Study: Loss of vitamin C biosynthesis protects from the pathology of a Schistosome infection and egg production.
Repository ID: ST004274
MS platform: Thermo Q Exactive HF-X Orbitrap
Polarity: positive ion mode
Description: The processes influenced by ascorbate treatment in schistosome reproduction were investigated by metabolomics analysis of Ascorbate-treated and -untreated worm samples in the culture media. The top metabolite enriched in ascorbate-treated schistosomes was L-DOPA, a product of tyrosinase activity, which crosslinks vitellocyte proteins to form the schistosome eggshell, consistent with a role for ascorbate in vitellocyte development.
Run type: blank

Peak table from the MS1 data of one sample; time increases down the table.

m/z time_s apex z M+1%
246.074 298 4.3e4 - -
297.081 298 4.2e4 - -
395.979 298 4.0e4 - -
354.118 298 3.9e4 - -
151.086 298 3.9e4 - -
166.088 299 1.9e5 - -
131.049 299 1.1e5 - -
123.079 299 1.0e5 - -
373.097 299 9.2e4 - -
143.117 299 4.7e4 - -
166.080 299 4.6e4 - -
420.317 299 4.1e4 - -
123.117 299 3.5e4 - -
258.169 300 5.4e5 - -
107.049 300 1.8e5 - -
700.251 300 7.7e4 - -
164.066 300 6.1e4 - -
157.097 300 5.6e4 - -
206.066 300 4.7e4 - -
625.234 300 3.8e4 - -
129.102 301 3.6e5 - -
144.080 301 1.8e5 - -
120.105 301 9.3e4 - -
325.843 301 9.1e4 - -
95.085 301 7.9e4 - -
224.127 301 7.8e4 - -
262.110 301 6.7e4 - -
111.044 301 6.4e4 - -
162.008 301 5.9e4 - -
313.175 301 4.7e4 - -
210.100 301 4.4e4 - -
335.027 301 4.4e4 - -
113.090 301 4.3e4 - -
638.306 301 4.2e4 - -
185.058 301 4.1e4 - -
119.068 301 4.0e4 - -
121.077 301 3.5e4 - -
123.940 302 4.8e5 - -
208.918 302 3.0e5 - -
154.004 302 2.4e5 - -
495.797 302 1.2e5 - -
319.053 302 1.1e5 - -
362.898 302 1.0e5 - -
188.092 302 6.5e4 - -
114.055 302 6.2e4 - -
413.881 302 6.1e4 - -
314.146 302 4.8e4 - -
191.081 302 4.5e4 - -
168.112 302 3.6e4 - -
181.169 302 3.6e4 - -
107.966 303 9.0e5 - -
378.872 303 3.2e5 - -
277.921 303 1.7e5 - -
192.944 303 1.6e5 - -
246.144 303 1.5e5 - -
148.993 303 1.2e5 - -
410.820 303 1.2e5 - -
166.047 303 1.0e5 - -
214.086 303 7.1e4 - -
624.234 303 7.0e4 - -
322.077 303 6.9e4 - -
368.046 303 5.7e4 - -
457.832 303 5.5e4 - -
140.106 303 5.4e4 - -
373.987 303 5.0e4 - -
405.198 303 4.1e4 - -
83.048 303 3.6e4 - -
139.914 304 3.4e5 - -
479.823 304 1.6e5 - -
127.086 304 6.1e4 - -
311.867 304 5.2e4 - -
520.956 304 4.2e4 - -
217.104 304 4.1e4 - -
84.057 304 4.0e4 - -
141.983 304 4.0e4 - -
123.091 304 3.9e4 - -
293.895 306 3.1e5 - -
309.868 306 2.9e5 - -
225.029 306 2.2e5 - -
394.846 306 2.0e5 - -
184.003 306 1.7e5 - -
209.051 306 1.5e5 - -
112.050 306 1.5e5 - -
463.849 306 1.4e5 - -
548.827 306 1.3e5 - -
580.775 306 1.2e5 - -
564.801 306 1.2e5 - -
420.004 306 1.1e5 - -
168.025 306 9.3e4 - -
144.101 306 9.3e4 - -
384.020 306 9.2e4 - -
117.113 306 7.8e4 - -
195.122 306 7.4e4 - -
447.875 306 6.8e4 - -
468.997 306 6.8e4 - -
127.050 306 6.5e4 - -
649.778 306 5.7e4 - -
139.086 306 5.3e4 - -
151.096 306 5.1e4 - -
473.263 306 4.5e4 - -
